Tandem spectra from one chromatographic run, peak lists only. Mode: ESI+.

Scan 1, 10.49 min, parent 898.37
'427.181': 6
'541.260': 10
'569.255': 8
'625.040': 7
'729.087': 13
'730.085': 17
'731.084': 10
'748.097': 7
'771.079': 9
'772.079': 18
'773.076': 12
'773.326': 9
'774.075': 10
'788.111': 8
'802.126': 7
'803.124': 12
'820.136': 11
'821.134': 7
'870.380': 100
'871.384': 47
'896.769': 25
'896.786': 19

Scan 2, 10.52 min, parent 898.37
'541.260': 10
'713.055': 12
'714.055': 15
'715.053': 11
'729.086': 19
'730.086': 20
'731.086': 12
'747.098': 18
'748.097': 27
'749.094': 12
'772.079': 7
'773.077': 6
'773.326': 7
'788.074': 6
'802.126': 6
'819.136': 15
'820.137': 13
'821.134': 15
'870.380': 100
'871.384': 46
'896.769': 13
'896.785': 10

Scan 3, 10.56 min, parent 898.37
'541.260': 15
'569.254': 21
'672.950': 7
'713.056': 20
'714.055': 56
'715.052': 30
'716.052': 8
'729.085': 8
'730.084': 18
'731.083': 8
'731.086': 7
'749.094': 17
'773.327': 7
'788.074': 15
'789.071': 9
'802.127': 7
'820.135': 23
'821.134': 9
'870.380': 100
'871.383': 55
'896.769': 21
'896.785': 18

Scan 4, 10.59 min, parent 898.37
'401.204': 5
'427.181': 5
'541.260': 21
'569.255': 10
'596.935': 5
'713.056': 7
'714.054': 11
'773.076': 8
'773.326': 8
'786.132': 6
'802.125': 16
'803.123': 9
'819.137': 5
'820.136': 83
'821.133': 43
'822.133': 20
'852.655': 6
'869.867': 5
'870.380': 100
'871.383': 35
'896.768': 9
'896.787': 11

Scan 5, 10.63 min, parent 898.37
'541.260': 21
'569.255': 20
'579.085': 8
'613.669': 6
'677.170': 8
'703.633': 7
'714.055': 17
'715.053': 12
'730.087': 11
'731.375': 7
'732.084': 7
'733.063': 7
'773.326': 11
'801.322': 9
'802.126': 13
'805.103': 8
'820.137': 32
'821.134': 14
'822.134': 11
'870.380': 100
'871.382': 60
'896.786': 16

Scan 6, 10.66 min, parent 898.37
'541.259': 10
'569.254': 15
'698.060': 7
'713.055': 7
'714.054': 35
'715.052': 39
'716.053': 10
'729.087': 7
'730.086': 22
'731.084': 11
'773.327': 8
'788.074': 11
'789.070': 6
'801.322': 6
'802.126': 11
'820.137': 13
'870.380': 100
'871.383': 49
'896.043': 5
'896.769': 10
'896.787': 9
'896.805': 6

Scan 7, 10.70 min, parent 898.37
'541.260': 14
'569.255': 13
'672.062': 14
'673.061': 11
'714.056': 12
'715.052': 14
'729.087': 33
'730.086': 79
'731.084': 58
'732.083': 14
'744.101': 12
'761.112': 21
'762.113': 57
'763.110': 42
'773.077': 10
'786.130': 20
'804.106': 13
'834.152': 23
'835.151': 19
'870.379': 100
'871.383': 46
'896.767': 13

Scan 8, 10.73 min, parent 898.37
'427.180': 11
'541.260': 18
'569.255': 10
'707.170': 75
'708.167': 19
'709.165': 17
'729.086': 28
'730.085': 42
'731.083': 13
'744.101': 13
'761.113': 10
'762.112': 29
'763.110': 15
'773.325': 11
'786.129': 24
'804.104': 18
'805.102': 10
'834.151': 18
'870.380': 100
'871.383': 61
'896.767': 26
'896.785': 13

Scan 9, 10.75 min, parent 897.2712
'91.057': 1
'127.120': 1
'128.066': 1
'149.045': 1
'167.056': 2
'172.112': 5
'181.223': 1
'182.836': 1
'184.043': 1
'185.020': 1
'196.015': 1
'231.059': 1
'239.095': 1
'359.117': 1
'360.102': 4
'377.128': 1
'427.180': 8
'428.184': 2
'444.206': 1
'541.260': 2
'707.168': 3
'897.271': 100

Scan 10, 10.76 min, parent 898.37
'541.259': 10
'569.254': 6
'707.169': 100
'708.168': 43
'709.165': 16
'714.055': 9
'715.052': 6
'729.087': 11
'730.086': 18
'731.083': 12
'771.079': 7
'772.078': 7
'789.070': 6
'819.136': 7
'820.136': 17
'821.132': 18
'855.206': 6
'870.379': 78
'871.383': 22
'895.789': 8
'896.767': 13
'896.786': 9

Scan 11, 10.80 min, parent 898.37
'504.514': 21
'707.169': 25
'714.054': 27
'729.086': 64
'730.085': 100
'731.082': 60
'748.096': 19
'771.079': 34
'772.079': 52
'773.075': 46
'788.072': 20
'789.070': 19
'802.126': 34
'803.121': 26
'804.104': 17
'819.136': 20
'820.135': 31
'821.132': 26
'870.379': 100
'871.382': 57
'896.768': 28
'896.790': 20

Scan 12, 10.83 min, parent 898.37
'504.514': 21
'541.260': 14
'714.055': 14
'715.053': 13
'729.087': 32
'730.085': 58
'731.083': 42
'731.090': 10
'732.083': 12
'772.078': 19
'788.072': 16
'802.125': 43
'803.123': 27
'804.106': 15
'804.125': 17
'805.103': 13
'820.135': 41
'821.133': 33
'870.379': 100
'871.384': 38
'896.767': 23
'896.787': 14

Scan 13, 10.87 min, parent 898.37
'299.062': 10
'345.023': 7
'355.070': 23
'356.070': 8
'359.029': 7
'429.089': 11
'503.107': 8
'504.515': 12
'541.260': 14
'569.255': 9
'672.062': 9
'730.086': 11
'762.113': 14
'763.109': 8
'820.134': 7
'821.135': 7
'834.150': 9
'846.098': 9
'870.379': 100
'871.383': 56
'896.768': 20
'896.787': 13

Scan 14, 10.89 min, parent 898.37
'73.047': 19
'91.057': 53
'149.045': 25
'167.056': 88
'172.112': 68
'223.064': 27
'225.043': 72
'227.023': 27
'268.979': 29
'285.010': 58
'286.010': 15
'299.062': 68
'303.021': 24
'355.070': 29
'359.029': 26
'360.102': 26
'427.180': 100
'428.184': 15
'541.259': 24
'715.117': 14
'896.768': 17
'896.787': 16

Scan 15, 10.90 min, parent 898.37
'299.062': 21
'355.070': 100
'359.028': 18
'371.101': 15
'419.078': 12
'429.089': 29
'503.108': 16
'541.260': 15
'569.254': 15
'672.062': 12
'673.059': 12
'762.111': 43
'763.109': 17
'764.109': 14
'787.127': 13
'820.137': 28
'821.133': 20
'822.132': 15
'834.151': 12
'870.379': 90
'871.382': 32
'896.787': 13

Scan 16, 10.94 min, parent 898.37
'299.062': 17
'355.070': 100
'359.029': 19
'371.102': 16
'419.079': 16
'429.090': 25
'445.121': 20
'503.109': 21
'541.260': 12
'569.255': 14
'577.127': 14
'762.112': 31
'763.109': 31
'764.111': 10
'786.132': 12
'820.137': 13
'821.134': 19
'822.134': 10
'870.380': 88
'871.383': 57
'896.769': 29
'896.785': 19

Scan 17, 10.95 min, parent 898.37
'73.047': 11
'91.057': 69
'149.045': 23
'167.056': 43
'172.112': 34
'223.064': 20
'225.043': 65
'227.022': 15
'239.095': 9
'268.979': 21
'283.031': 10
'285.010': 58
'299.062': 100
'303.021': 26
'344.977': 10
'355.070': 33
'359.028': 37
'360.101': 14
'427.180': 48
'428.183': 8
'541.258': 11
'896.768': 11

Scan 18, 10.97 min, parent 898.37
'299.062': 15
'355.070': 62
'359.028': 11
'371.101': 16
'419.078': 9
'429.089': 25
'445.120': 14
'493.097': 7
'503.108': 10
'541.260': 16
'569.254': 7
'730.919': 7
'762.112': 10
'763.109': 13
'764.109': 7
'773.325': 11
'870.379': 100
'871.384': 33
'881.028': 9
'896.767': 25
'896.785': 27
'896.805': 7

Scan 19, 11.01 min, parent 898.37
'427.180': 4
'541.259': 12
'542.263': 6
'569.255': 12
'773.326': 6
'801.321': 5
'870.379': 100
'871.383': 34

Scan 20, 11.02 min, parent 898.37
'127.120': 7
'149.187': 5
'170.097': 7
'172.112': 73
'184.043': 6
'185.021': 5
'186.127': 4
'188.144': 5
'197.830': 4
'231.059': 12
'285.106': 10
'359.118': 9
'360.102': 28
'427.180': 100
'428.184': 22
'444.207': 5
'541.259': 16
'542.262': 5
'589.169': 5
'643.306': 6
'660.242': 6
'688.237': 6

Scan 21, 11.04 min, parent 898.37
'427.180': 5
'541.260': 12
'569.254': 9
'773.325': 4
'774.331': 6
'870.379': 100
'871.383': 38
'896.785': 6

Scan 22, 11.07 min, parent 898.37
'385.860': 4
'421.031': 5
'437.191': 4
'541.260': 19
'569.255': 10
'747.670': 5
'773.327': 10
'855.626': 5
'870.380': 100
'871.384': 41
'881.204': 6
'896.768': 6

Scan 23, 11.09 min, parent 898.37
'125.874': 15
'152.019': 14
'172.112': 79
'181.223': 10
'182.836': 16
'183.923': 11
'185.020': 18
'194.225': 13
'194.819': 11
'196.015': 13
'199.054': 13
'200.107': 11
'359.118': 11
'360.101': 40
'427.180': 100
'428.184': 15
'442.213': 11
'444.208': 12
'523.232': 11
'541.260': 25
'643.307': 15
'896.768': 12

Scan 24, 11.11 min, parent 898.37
'335.816': 6
'357.067': 6
'415.275': 6
'427.180': 6
'432.237': 6
'541.260': 15
'597.851': 7
'640.708': 5
'735.310': 6
'747.008': 6
'758.902': 6
'773.327': 11
'801.322': 10
'829.083': 6
'837.152': 8
'843.182': 6
'855.209': 5
'865.878': 6
'870.380': 100
'871.383': 41
'881.204': 5
'896.792': 10

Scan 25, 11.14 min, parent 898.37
'282.208': 8
'355.070': 9
'356.070': 9
'357.067': 9
'358.067': 6
'379.260': 6
'384.177': 6
'416.897': 6
'432.189': 6
'471.795': 6
'541.260': 15
'569.255': 10
'605.191': 7
'631.623': 6
'662.502': 6
'666.789': 7
'700.307': 6
'719.243': 6
'779.069': 8
'870.379': 100
'871.384': 26
'896.770': 17

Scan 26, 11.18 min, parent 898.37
'268.834': 7
'355.070': 10
'357.067': 12
'358.067': 11
'359.936': 5
'359.939': 5
'360.436': 5
'406.370': 5
'429.089': 7
'564.262': 5
'569.255': 9
'620.075': 5
'640.073': 6
'681.548': 7
'743.743': 5
'817.122': 5
'862.129': 11
'865.037': 5
'870.380': 100
'871.383': 26
'896.768': 21
'896.786': 22

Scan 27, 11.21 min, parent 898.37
'318.907': 8
'355.070': 10
'356.070': 12
'414.390': 7
'460.952': 12
'541.260': 18
'560.385': 9
'569.255': 19
'623.042': 19
'624.041': 13
'625.039': 13
'846.097': 31
'847.096': 28
'849.111': 12
'862.129': 34
'863.128': 17
'870.379': 100
'871.384': 49
'880.364': 8
'896.749': 7
'896.768': 36
'896.787': 33

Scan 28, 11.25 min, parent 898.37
'307.061': 6
'318.171': 6
'341.062': 6
'342.016': 6
'353.939': 6
'355.070': 10
'414.379': 8
'473.319': 7
'541.260': 12
'554.849': 6
'569.254': 17
'592.458': 6
'778.299': 6
'801.320': 11
'849.110': 20
'858.504': 8
'862.130': 12
'866.034': 8
'870.379': 100
'871.383': 58
'896.769': 26
'896.787': 21

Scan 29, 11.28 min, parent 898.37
'250.991': 8
'267.226': 8
'267.751': 8
'288.921': 10
'321.848': 7
'326.922': 8
'470.314': 8
'498.241': 8
'510.156': 7
'534.553': 7
'569.254': 14
'577.859': 8
'589.116': 9
'599.293': 11
'754.608': 7
'772.281': 8
'776.842': 7
'833.793': 8
'842.464': 7
'849.110': 14
'870.379': 100
'871.383': 51

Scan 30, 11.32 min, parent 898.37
'278.818': 7
'358.091': 8
'421.195': 8
'422.693': 8
'431.885': 7
'473.900': 7
'483.864': 7
'516.576': 9
'520.137': 7
'541.261': 15
'569.255': 21
'582.800': 7
'660.475': 8
'699.958': 8
'721.918': 7
'784.589': 7
'813.027': 8
'846.101': 7
'870.380': 100
'871.382': 71
'880.363': 8
'896.769': 14

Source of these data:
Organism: Cyanobacteria
Mass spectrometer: LTQ Orbitrap Elite
Preparation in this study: LTQ Orbitrap Elite, high-resolution Orbitrap readout; targeted and DDA MS2 and MS3 with HCD and CID fragmentation.
Run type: standard
Method: MS2 CID and HCD, 240K resolution
Material: toronamide
Data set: Toronamide high-resolution MS2 and MS3
Accession: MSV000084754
